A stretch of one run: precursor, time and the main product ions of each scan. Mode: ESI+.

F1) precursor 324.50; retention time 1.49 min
80.946 [472]
82.944 [205]
90.975 [83]
96.920 [85]
138.905 [129]
191.040 [251]
196.863 [84]
198.861 [86]
203.051 [1000]
204.055 [136]
206.893 [99]
208.890 [83]
216.921 [233]
218.919 [87]

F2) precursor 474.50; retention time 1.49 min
80.946 [409]
191.040 [587]
196.864 [357]
198.861 [469]
203.052 [350]
206.893 [349]
216.922 [1000]
218.920 [361]
226.951 [325]
254.823 [455]
256.820 [636]
258.817 [260]
314.779 [433]
316.778 [306]

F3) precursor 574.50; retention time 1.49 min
191.039 [746]
196.863 [430]
198.861 [449]
206.893 [438]
208.889 [327]
216.922 [808]
218.919 [279]
254.824 [615]
256.821 [1000]
258.816 [526]
264.852 [292]
266.849 [278]
372.736 [433]
374.734 [423]

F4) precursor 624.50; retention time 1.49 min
191.040 [554]
196.864 [341]
198.861 [365]
203.053 [503]
206.893 [314]
216.922 [628]
254.824 [586]
256.820 [1000]
258.817 [446]
280.092 [303]
372.738 [350]
374.732 [312]
430.699 [514]
432.695 [434]

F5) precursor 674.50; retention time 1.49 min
191.039 [788]
203.051 [1000]
216.921 [735]
226.951 [385]
254.823 [519]
256.819 [854]
258.816 [478]
280.090 [350]
372.734 [385]
374.733 [330]
430.692 [370]
432.692 [342]
488.653 [597]
550.607 [331]

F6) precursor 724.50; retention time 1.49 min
191.039 [516]
203.053 [1000]
216.922 [551]
226.951 [274]
256.819 [278]
280.092 [269]
372.738 [261]
383.115 [293]
430.694 [256]
432.692 [247]
546.617 [275]
548.611 [402]
550.609 [261]
576.692 [270]

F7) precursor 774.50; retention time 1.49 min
203.053 [1000]
430.695 [428]
432.693 [478]
488.657 [443]
490.653 [510]
548.613 [465]
604.573 [446]
606.569 [642]
608.564 [505]
664.526 [658]
666.526 [570]
668.520 [410]
722.487 [456]
724.479 [433]

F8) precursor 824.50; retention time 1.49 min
191.041 [364]
203.053 [1000]
216.923 [333]
383.116 [316]
546.608 [318]
664.529 [488]
666.523 [511]
668.522 [427]
778.454 [316]
780.451 [535]
782.443 [778]
784.438 [472]
806.471 [311]
816.487 [309]

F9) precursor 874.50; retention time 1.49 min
191.040 [466]
203.053 [874]
383.118 [349]
778.445 [522]
780.452 [876]
782.445 [1000]
784.441 [669]
790.469 [359]
794.449 [407]
796.415 [503]
798.420 [613]
832.597 [372]
857.544 [387]
859.550 [441]

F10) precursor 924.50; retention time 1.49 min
203.052 [1000]
383.115 [465]
780.438 [556]
782.438 [673]
784.437 [695]
786.436 [678]
788.451 [473]
790.469 [493]
794.442 [596]
796.423 [672]
798.418 [830]
804.468 [550]
906.543 [536]
908.565 [466]

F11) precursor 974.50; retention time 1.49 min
203.052 [862]
383.115 [502]
778.446 [504]
780.446 [812]
782.436 [1000]
784.440 [826]
786.427 [481]
792.458 [334]
794.432 [342]
796.424 [570]
798.411 [692]
800.412 [409]
956.314 [464]
958.311 [416]

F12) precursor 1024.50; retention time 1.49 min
203.052 [867]
383.114 [667]
778.446 [438]
780.446 [890]
782.440 [1000]
784.438 [910]
786.437 [546]
788.430 [396]
792.448 [320]
794.420 [350]
796.420 [462]
798.411 [546]
800.415 [465]
1016.255 [377]

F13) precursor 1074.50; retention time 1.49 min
203.053 [1000]
383.118 [551]
780.452 [786]
782.445 [926]
784.443 [679]
786.438 [423]
792.473 [420]
794.429 [455]
796.420 [362]
802.492 [393]
1062.413 [478]
1064.415 [563]
1066.419 [576]
1070.413 [610]

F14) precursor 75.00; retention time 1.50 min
58.065 [926]
58.878 [43]
59.061 [1000]
60.062 [117]
61.040 [591]
70.066 [128]

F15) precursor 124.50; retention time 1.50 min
56.050 [117]
58.065 [882]
59.072 [602]
60.080 [108]
61.040 [156]
70.066 [829]
80.948 [151]
83.061 [222]
84.045 [207]
104.108 [138]
114.067 [182]
116.072 [145]
118.087 [1000]
119.091 [172]

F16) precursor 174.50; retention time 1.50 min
58.065 [131]
59.067 [156]
60.081 [182]
70.066 [263]
80.948 [179]
84.081 [219]
85.029 [222]
103.040 [248]
118.086 [1000]
119.089 [77]
130.087 [149]
143.118 [166]
162.112 [667]
163.116 [144]

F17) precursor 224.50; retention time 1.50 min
61.039 [60]
80.947 [453]
82.944 [175]
90.975 [234]
96.920 [66]
104.992 [123]
144.100 [303]
158.963 [45]
164.029 [45]
187.058 [47]
191.040 [142]
203.051 [1000]
204.056 [312]
205.060 [82]

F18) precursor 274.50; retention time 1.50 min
80.947 [693]
82.944 [233]
90.976 [97]
96.921 [77]
104.991 [202]
135.002 [101]
149.022 [213]
160.034 [154]
165.013 [171]
203.051 [1000]
204.056 [204]
216.922 [81]
221.019 [97]
225.035 [183]

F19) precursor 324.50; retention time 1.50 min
80.946 [490]
82.944 [186]
90.976 [98]
96.921 [85]
138.905 [116]
160.034 [167]
164.029 [88]
191.040 [263]
196.865 [85]
198.863 [87]
203.052 [1000]
204.057 [144]
206.895 [92]
216.922 [215]

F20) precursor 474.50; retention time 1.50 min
80.947 [474]
160.034 [383]
191.040 [537]
196.865 [536]
198.862 [545]
203.052 [428]
216.922 [1000]
218.920 [355]
226.953 [348]
254.823 [562]
256.820 [797]
258.818 [407]
312.784 [362]
314.780 [574]

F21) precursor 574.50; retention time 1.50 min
160.035 [357]
191.041 [617]
196.866 [442]
198.864 [447]
206.895 [446]
216.924 [752]
218.920 [281]
226.953 [278]
254.826 [545]
256.822 [1000]
258.820 [510]
280.094 [288]
372.738 [452]
374.735 [424]

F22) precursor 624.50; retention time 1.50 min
191.040 [656]
196.866 [392]
198.862 [358]
203.051 [448]
206.894 [310]
216.922 [664]
254.823 [795]
256.820 [1000]
258.816 [550]
280.090 [324]
372.739 [376]
430.696 [497]
432.694 [437]
488.653 [317]

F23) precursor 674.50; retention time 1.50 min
191.039 [737]
198.861 [288]
203.052 [889]
216.922 [636]
254.822 [427]
256.820 [1000]
258.818 [479]
370.742 [323]
372.738 [440]
374.731 [318]
430.695 [358]
432.694 [355]
488.653 [523]
490.654 [651]

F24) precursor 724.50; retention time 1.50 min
191.041 [245]
203.053 [1000]
216.923 [231]
219.027 [142]
256.821 [188]
280.093 [159]
372.738 [152]
374.736 [156]
383.119 [266]
430.701 [150]
432.696 [147]
546.614 [176]
548.610 [270]
550.609 [197]

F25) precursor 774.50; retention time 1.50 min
203.053 [1000]
432.693 [502]
488.657 [468]
490.652 [564]
546.615 [381]
548.611 [498]
604.568 [464]
606.569 [614]
608.563 [591]
662.531 [424]
664.531 [553]
666.525 [566]
722.481 [385]
724.485 [385]

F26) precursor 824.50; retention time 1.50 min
203.053 [1000]
383.117 [289]
430.697 [193]
488.653 [215]
490.654 [249]
548.608 [247]
662.534 [205]
664.528 [332]
666.525 [319]
668.523 [209]
778.453 [210]
780.446 [418]
782.443 [413]
784.447 [297]

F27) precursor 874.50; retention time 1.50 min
191.039 [232]
203.052 [1000]
219.027 [207]
383.116 [425]
680.501 [208]
682.495 [255]
778.451 [236]
780.447 [456]
782.445 [458]
784.444 [375]
792.463 [195]
796.414 [276]
798.413 [252]
830.587 [210]

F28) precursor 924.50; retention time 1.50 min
203.052 [1000]
383.114 [406]
780.442 [412]
782.445 [403]
784.432 [536]
786.434 [483]
790.469 [369]
794.450 [446]
796.425 [560]
798.417 [653]
800.407 [484]
802.447 [487]
902.553 [362]
904.540 [432]

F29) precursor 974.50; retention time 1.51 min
191.039 [160]
203.052 [1000]
219.026 [207]
383.116 [708]
778.444 [260]
780.445 [523]
782.442 [507]
784.436 [415]
786.434 [293]
788.439 [167]
794.438 [164]
796.417 [298]
798.425 [315]
800.412 [231]

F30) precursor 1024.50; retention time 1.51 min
203.053 [464]
383.117 [343]
778.446 [518]
780.449 [841]
782.447 [1000]
784.440 [812]
786.436 [422]
794.424 [339]
796.418 [480]
798.415 [507]
800.412 [514]
802.424 [323]
892.532 [295]
1018.270 [298]

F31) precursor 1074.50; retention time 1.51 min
203.053 [636]
383.116 [443]
778.449 [574]
780.447 [783]
782.438 [1000]
784.434 [800]
786.433 [418]
794.447 [403]
796.417 [430]
798.415 [475]
800.440 [440]
1066.409 [569]
1068.403 [589]
1070.404 [435]

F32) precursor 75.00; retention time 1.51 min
58.066 [891]
59.061 [1000]
60.045 [381]
60.063 [66]
61.040 [554]
70.066 [179]
71.070 [44]

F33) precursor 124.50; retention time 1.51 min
56.049 [143]
58.065 [821]
59.072 [495]
61.040 [150]
70.065 [1000]
80.948 [120]
83.061 [234]
84.045 [174]
84.080 [137]
104.108 [122]
114.067 [223]
116.071 [161]
118.086 [896]
119.089 [156]

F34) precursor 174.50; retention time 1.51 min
58.065 [116]
59.064 [193]
60.080 [206]
70.065 [244]
80.947 [187]
84.080 [174]
85.028 [248]
103.038 [256]
118.085 [1000]
119.088 [88]
130.086 [176]
143.117 [163]
162.111 [671]
163.115 [122]

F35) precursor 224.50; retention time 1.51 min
61.038 [80]
80.946 [348]
82.944 [144]
90.975 [185]
104.991 [66]
144.102 [960]
145.104 [123]
160.034 [81]
187.058 [157]
191.041 [151]
203.052 [1000]
204.056 [442]
205.059 [158]
205.160 [59]

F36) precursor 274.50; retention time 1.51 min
80.947 [852]
82.944 [238]
90.976 [116]
96.922 [92]
104.991 [163]
135.003 [103]
149.023 [194]
160.035 [266]
165.014 [159]
203.052 [1000]
204.057 [223]
216.924 [106]
221.020 [111]
225.036 [182]

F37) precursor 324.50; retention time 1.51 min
80.946 [457]
82.944 [169]
136.047 [151]
138.905 [133]
140.904 [83]
160.034 [260]
164.029 [100]
191.040 [283]
198.862 [95]
203.053 [1000]
204.056 [147]
206.893 [87]
216.922 [224]
280.091 [87]

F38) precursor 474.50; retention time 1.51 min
80.948 [452]
160.034 [484]
191.040 [642]
196.865 [569]
198.862 [549]
203.053 [620]
216.923 [1000]
218.920 [377]
226.953 [386]
254.825 [477]
256.822 [674]
258.818 [356]
314.781 [515]
316.778 [383]

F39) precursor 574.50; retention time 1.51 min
160.035 [406]
191.041 [777]
196.867 [494]
198.864 [557]
203.053 [411]
206.895 [441]
216.924 [835]
254.826 [789]
256.823 [1000]
258.820 [616]
370.743 [323]
372.738 [497]
374.737 [446]
392.798 [322]

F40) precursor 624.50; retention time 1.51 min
160.034 [330]
191.040 [736]
196.864 [383]
198.862 [366]
203.052 [631]
206.894 [299]
216.922 [580]
254.823 [600]
256.820 [1000]
258.817 [497]
280.091 [322]
372.733 [325]
430.696 [498]
432.692 [469]

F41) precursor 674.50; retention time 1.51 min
191.040 [625]
203.052 [1000]
216.922 [523]
226.950 [269]
254.822 [492]
256.819 [939]
258.817 [386]
280.088 [302]
372.736 [466]
374.736 [427]
430.693 [327]
432.690 [270]
488.654 [521]
490.652 [661]

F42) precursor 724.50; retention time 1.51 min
191.041 [255]
203.053 [1000]
216.923 [312]
219.025 [183]
254.826 [161]
256.821 [245]
280.091 [183]
372.734 [177]
383.116 [313]
430.697 [175]
432.692 [177]
546.613 [194]
548.617 [257]
550.606 [170]

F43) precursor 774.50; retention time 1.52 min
203.053 [1000]
430.699 [431]
432.694 [399]
488.657 [443]
490.656 [446]
546.616 [348]
548.613 [465]
550.609 [358]
604.576 [439]
606.572 [553]
608.568 [468]
662.533 [345]
664.530 [449]
666.530 [464]

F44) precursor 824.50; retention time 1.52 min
203.052 [1000]
383.116 [382]
490.651 [211]
548.611 [212]
662.528 [228]
664.528 [325]
666.527 [320]
668.524 [241]
778.448 [213]
780.445 [428]
782.444 [481]
784.442 [263]
786.440 [208]
804.451 [257]

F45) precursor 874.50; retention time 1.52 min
191.041 [194]
203.052 [1000]
219.024 [164]
383.116 [409]
680.515 [187]
778.449 [224]
780.451 [482]
782.446 [470]
784.430 [288]
796.415 [263]
798.418 [318]
800.399 [221]
859.526 [196]
863.539 [163]

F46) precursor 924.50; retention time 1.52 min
203.053 [1000]
383.117 [420]
780.445 [363]
782.446 [430]
784.444 [510]
786.437 [443]
788.454 [319]
792.461 [274]
794.443 [292]
796.421 [453]
798.420 [459]
800.418 [338]
802.469 [280]
906.553 [381]

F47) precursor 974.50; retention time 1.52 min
203.053 [1000]
383.116 [611]
778.451 [346]
780.445 [726]
782.448 [768]
784.440 [545]
786.437 [370]
788.449 [367]
792.458 [242]
794.434 [327]
796.422 [493]
798.420 [533]
800.419 [463]
958.310 [276]

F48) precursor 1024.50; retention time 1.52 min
203.053 [569]
383.116 [397]
778.447 [440]
780.444 [769]
782.447 [1000]
784.443 [702]
786.439 [552]
788.457 [308]
794.422 [378]
796.426 [467]
798.420 [586]
800.418 [595]
1014.278 [364]
1018.276 [271]

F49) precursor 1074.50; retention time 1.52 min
191.040 [435]
203.052 [930]
383.116 [693]
778.453 [686]
780.444 [930]
782.434 [1000]
784.438 [876]
786.438 [664]
796.427 [490]
798.427 [429]
1052.479 [400]
1062.411 [426]
1064.423 [516]
1066.406 [441]

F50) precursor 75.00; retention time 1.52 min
56.048 [45]
58.065 [1000]
59.061 [969]
60.045 [592]
61.040 [609]
70.065 [237]

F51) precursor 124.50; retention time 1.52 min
56.049 [98]
58.064 [570]
59.071 [318]
61.039 [111]
70.064 [1000]
71.067 [78]
80.946 [81]
83.060 [151]
84.043 [127]
84.079 [116]
114.065 [178]
116.069 [133]
118.085 [622]
119.088 [91]

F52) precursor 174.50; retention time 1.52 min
58.065 [123]
59.066 [187]
60.081 [198]
70.066 [272]
80.948 [167]
84.081 [233]
85.029 [212]
102.092 [96]
103.040 [279]
118.086 [1000]
130.087 [186]
143.117 [167]
162.112 [700]
163.115 [133]

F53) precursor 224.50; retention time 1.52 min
61.040 [57]
80.947 [270]
82.944 [105]
90.976 [160]
96.921 [47]
104.991 [74]
144.102 [1000]
145.105 [89]
160.034 [64]
187.058 [140]
191.040 [113]
203.052 [845]
204.056 [227]
205.061 [104]

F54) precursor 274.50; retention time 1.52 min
80.947 [812]
82.944 [245]
90.976 [140]
96.921 [96]
104.992 [208]
135.004 [91]
149.023 [228]
160.035 [250]
165.014 [127]
191.041 [85]
203.053 [1000]
204.057 [163]
221.020 [77]
225.036 [171]

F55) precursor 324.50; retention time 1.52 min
80.947 [456]
82.944 [152]
90.976 [94]
136.047 [139]
138.906 [123]
140.902 [84]
158.963 [86]
160.034 [257]
191.041 [253]
203.053 [1000]
204.055 [163]
206.893 [78]
216.923 [171]
301.140 [76]

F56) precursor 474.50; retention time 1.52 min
80.947 [527]
160.034 [542]
191.041 [777]
196.866 [656]
198.862 [634]
203.052 [497]
216.923 [1000]
218.921 [401]
226.952 [425]
254.824 [607]
256.822 [805]
258.818 [444]
314.779 [611]
316.775 [445]

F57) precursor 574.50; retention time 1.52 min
160.034 [380]
191.040 [523]
196.863 [466]
198.861 [525]
203.051 [497]
206.893 [354]
216.922 [592]
226.951 [249]
254.824 [297]
256.820 [1000]
258.818 [489]
280.091 [250]
372.738 [361]
374.733 [323]

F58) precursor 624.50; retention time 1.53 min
191.039 [553]
196.864 [364]
198.861 [364]
203.052 [1000]
206.894 [276]
216.922 [537]
254.822 [672]
256.820 [941]
258.816 [436]
280.091 [318]
372.738 [291]
428.700 [260]
430.698 [540]
432.695 [438]

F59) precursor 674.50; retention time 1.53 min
160.034 [280]
191.040 [603]
203.053 [1000]
216.922 [619]
226.951 [294]
254.823 [511]
256.820 [879]
258.818 [493]
372.736 [397]
374.734 [409]
430.701 [300]
432.693 [355]
488.655 [480]
490.650 [621]

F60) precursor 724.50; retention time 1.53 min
191.040 [228]
203.052 [1000]
216.922 [264]
219.026 [165]
254.822 [170]
256.819 [216]
280.092 [212]
372.738 [198]
383.115 [325]
430.695 [214]
432.692 [227]
546.618 [150]
548.610 [224]
550.609 [168]

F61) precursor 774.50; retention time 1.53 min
203.052 [1000]
383.115 [398]
430.695 [433]
432.692 [440]
490.653 [433]
548.613 [472]
550.607 [361]
604.568 [488]
606.571 [604]
608.564 [538]
662.527 [401]
664.529 [514]
666.524 [523]
724.477 [365]

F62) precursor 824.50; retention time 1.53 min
191.039 [225]
203.052 [1000]
383.117 [375]
490.653 [260]
548.608 [274]
606.569 [219]
662.538 [258]
664.527 [410]
666.523 [365]
668.525 [258]
780.443 [421]
782.443 [536]
784.442 [422]
802.408 [219]

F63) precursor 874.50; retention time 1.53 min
191.041 [163]
203.052 [1000]
219.027 [234]
383.118 [726]
384.121 [151]
680.500 [151]
682.500 [153]
716.652 [175]
778.450 [153]
780.447 [244]
782.441 [274]
784.437 [226]
798.422 [209]
859.549 [144]

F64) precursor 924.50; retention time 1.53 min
191.041 [353]
203.054 [1000]
383.118 [420]
780.446 [386]
782.434 [630]
784.446 [582]
786.434 [480]
790.483 [275]
794.441 [311]
796.426 [669]
798.416 [536]
800.412 [278]
906.546 [306]
910.573 [298]

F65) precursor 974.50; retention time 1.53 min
203.053 [1000]
383.116 [532]
778.452 [471]
780.446 [819]
782.448 [972]
784.439 [850]
786.439 [461]
788.442 [315]
790.459 [327]
796.425 [568]
798.417 [651]
800.413 [485]
956.311 [469]
960.317 [403]

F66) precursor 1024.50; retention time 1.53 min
203.052 [608]
383.115 [457]
778.448 [542]
780.448 [911]
782.448 [1000]
784.448 [890]
786.435 [520]
788.440 [269]
794.423 [265]
796.426 [471]
798.419 [527]
800.416 [439]
1008.455 [250]
1016.279 [388]

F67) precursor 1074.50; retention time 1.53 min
203.052 [1000]
383.115 [683]
778.443 [440]
780.451 [760]
782.438 [806]
784.440 [639]
786.435 [514]
794.434 [324]
796.412 [330]
798.419 [617]
800.414 [416]
1062.419 [330]
1064.435 [379]
1066.409 [319]

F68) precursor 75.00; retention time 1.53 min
56.049 [56]
58.065 [1000]
59.061 [875]
60.045 [706]
61.040 [523]
70.065 [277]

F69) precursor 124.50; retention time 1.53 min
56.049 [100]
58.064 [586]
59.071 [332]
61.039 [107]
70.064 [1000]
71.067 [74]
80.947 [73]
83.060 [202]
84.080 [192]
104.106 [69]
114.065 [190]
116.070 [165]
118.085 [619]
119.089 [81]

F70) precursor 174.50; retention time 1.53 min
58.065 [126]
59.065 [194]
60.080 [230]
70.065 [295]
80.947 [180]
84.081 [249]
85.028 [240]
103.038 [333]
116.071 [89]
118.086 [1000]
130.088 [210]
143.119 [213]
162.113 [717]
163.117 [140]

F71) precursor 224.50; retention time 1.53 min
80.947 [224]
82.944 [79]
90.977 [112]
104.991 [51]
144.102 [1000]
145.105 [97]
158.965 [48]
160.033 [66]
187.059 [125]
191.041 [77]
203.053 [677]
204.057 [188]
205.062 [63]
205.157 [45]

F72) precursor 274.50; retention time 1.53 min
80.947 [711]
82.944 [224]
90.976 [119]
104.992 [199]
135.002 [103]
149.022 [239]
160.034 [311]
165.014 [164]
191.042 [85]
203.052 [1000]
204.056 [178]
216.923 [81]
221.020 [75]
225.034 [172]

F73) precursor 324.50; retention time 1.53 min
80.948 [440]
82.945 [206]
90.977 [104]
136.048 [132]
138.906 [132]
140.904 [78]
160.034 [270]
164.029 [87]
191.041 [254]
196.865 [70]
203.053 [1000]
204.056 [179]
206.894 [69]
216.923 [166]

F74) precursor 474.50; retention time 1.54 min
80.947 [640]
160.035 [663]
191.042 [854]
196.866 [702]
198.862 [697]
203.053 [550]
216.922 [994]
218.921 [393]
226.952 [417]
254.825 [620]
256.822 [1000]
258.818 [478]
314.781 [686]
316.777 [386]

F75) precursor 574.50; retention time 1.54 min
80.946 [232]
160.032 [387]
191.039 [477]
196.863 [500]
198.861 [497]
203.051 [528]
206.891 [345]
216.922 [550]
254.822 [608]
256.819 [1000]
258.816 [510]
280.091 [318]
372.735 [358]
374.731 [387]

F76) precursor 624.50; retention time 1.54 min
191.041 [500]
196.866 [392]
198.862 [335]
203.053 [1000]
216.923 [543]
254.825 [676]
256.822 [953]
258.819 [534]
280.093 [363]
372.739 [335]
383.119 [298]
430.699 [537]
432.693 [524]
434.694 [350]

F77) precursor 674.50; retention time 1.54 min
191.041 [885]
203.054 [786]
216.923 [737]
254.824 [610]
256.822 [1000]
258.818 [635]
372.741 [469]
374.736 [440]
430.700 [423]
432.697 [419]
488.657 [844]
490.654 [947]
492.655 [694]
548.615 [458]

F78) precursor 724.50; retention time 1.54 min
191.041 [294]
203.053 [1000]
216.924 [269]
219.028 [170]
256.821 [247]
280.093 [204]
372.740 [190]
383.120 [309]
430.697 [214]
432.693 [271]
488.656 [171]
546.614 [197]
548.611 [281]
550.611 [217]

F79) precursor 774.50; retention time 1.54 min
203.052 [1000]
383.117 [415]
430.694 [468]
432.692 [493]
488.651 [467]
490.651 [493]
546.610 [406]
548.613 [521]
550.606 [363]
604.571 [467]
606.572 [609]
608.567 [492]
664.527 [599]
666.523 [518]

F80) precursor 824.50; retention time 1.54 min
203.053 [1000]
219.026 [231]
383.115 [405]
432.695 [255]
488.660 [229]
550.608 [238]
662.533 [244]
664.527 [460]
666.525 [360]
668.522 [285]
778.445 [246]
780.450 [355]
782.438 [466]
784.434 [276]

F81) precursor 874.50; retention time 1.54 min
191.039 [171]
203.052 [1000]
219.027 [223]
383.116 [620]
678.517 [167]
680.505 [231]
780.453 [360]
782.444 [509]
784.439 [304]
794.448 [175]
796.434 [262]
798.420 [244]
800.411 [186]
855.535 [183]

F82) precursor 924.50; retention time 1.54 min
203.054 [1000]
219.029 [208]
383.117 [562]
548.618 [181]
778.452 [170]
780.448 [290]
782.447 [321]
784.448 [424]
786.435 [240]
794.447 [179]
796.427 [298]
798.426 [357]
800.405 [187]
920.582 [153]

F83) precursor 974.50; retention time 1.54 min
203.053 [918]
383.117 [815]
664.529 [262]
778.451 [381]
780.446 [799]
782.450 [1000]
784.438 [792]
786.427 [404]
796.420 [622]
798.415 [511]
800.408 [366]
956.310 [373]
958.315 [327]
960.325 [281]

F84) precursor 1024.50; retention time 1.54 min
203.051 [401]
383.118 [295]
778.450 [518]
780.449 [986]
782.445 [1000]
784.438 [881]
786.439 [443]
788.433 [329]
794.434 [343]
796.421 [574]
798.414 [650]
800.411 [515]
802.424 [347]
804.416 [214]

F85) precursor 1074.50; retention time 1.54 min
203.053 [1000]
383.115 [804]
778.453 [477]
780.445 [891]
782.442 [940]
784.435 [625]
786.441 [451]
796.426 [390]
798.420 [414]
800.407 [397]
958.310 [402]
1064.423 [384]
1068.417 [506]
1072.409 [389]

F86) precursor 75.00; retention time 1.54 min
53.002 [41]
56.048 [58]
58.065 [984]
59.060 [1000]
60.044 [917]
61.038 [629]
70.064 [324]

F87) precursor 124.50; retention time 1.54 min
56.049 [90]
58.064 [572]
59.071 [289]
60.044 [80]
61.039 [116]
70.064 [1000]
71.067 [99]
83.059 [196]
84.043 [145]
84.079 [133]
114.066 [208]
116.070 [177]
118.086 [622]
119.089 [91]

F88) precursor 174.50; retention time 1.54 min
58.065 [133]
59.065 [198]
60.081 [198]
70.065 [287]
80.948 [174]
84.081 [260]
85.029 [234]
102.093 [156]
103.040 [231]
118.088 [1000]
130.088 [183]
143.119 [198]
162.113 [700]
163.117 [123]

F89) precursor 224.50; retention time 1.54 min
80.947 [207]
82.944 [81]
90.976 [117]
104.992 [50]
118.086 [48]
144.102 [1000]
145.105 [106]
160.035 [52]
187.059 [128]
191.042 [88]
203.053 [694]
204.056 [203]
205.062 [75]
205.159 [49]

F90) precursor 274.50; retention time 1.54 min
80.947 [743]
82.944 [228]
90.976 [103]
104.992 [176]
135.003 [93]
138.906 [73]
149.022 [264]
160.034 [260]
165.013 [177]
203.052 [1000]
204.056 [197]
216.920 [83]
221.018 [80]
225.035 [167]

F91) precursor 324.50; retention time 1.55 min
80.947 [391]
82.944 [154]
90.975 [68]
136.047 [137]
138.905 [106]
140.902 [75]
160.034 [254]
164.026 [66]
191.040 [233]
198.860 [68]
203.052 [1000]
204.056 [112]
216.922 [137]
301.138 [69]

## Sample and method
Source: Homo sapiens
Instrument: TripleTOF 5600+
Study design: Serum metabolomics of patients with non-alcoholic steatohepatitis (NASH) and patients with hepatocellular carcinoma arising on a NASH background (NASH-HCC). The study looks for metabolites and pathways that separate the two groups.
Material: serum
Method: SWATH positive mode
Clinical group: NASH without carcinoma
Dataset: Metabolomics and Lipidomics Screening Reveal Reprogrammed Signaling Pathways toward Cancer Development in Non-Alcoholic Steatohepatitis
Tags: NASH, HCC, Cancer, Metabolomics
Repository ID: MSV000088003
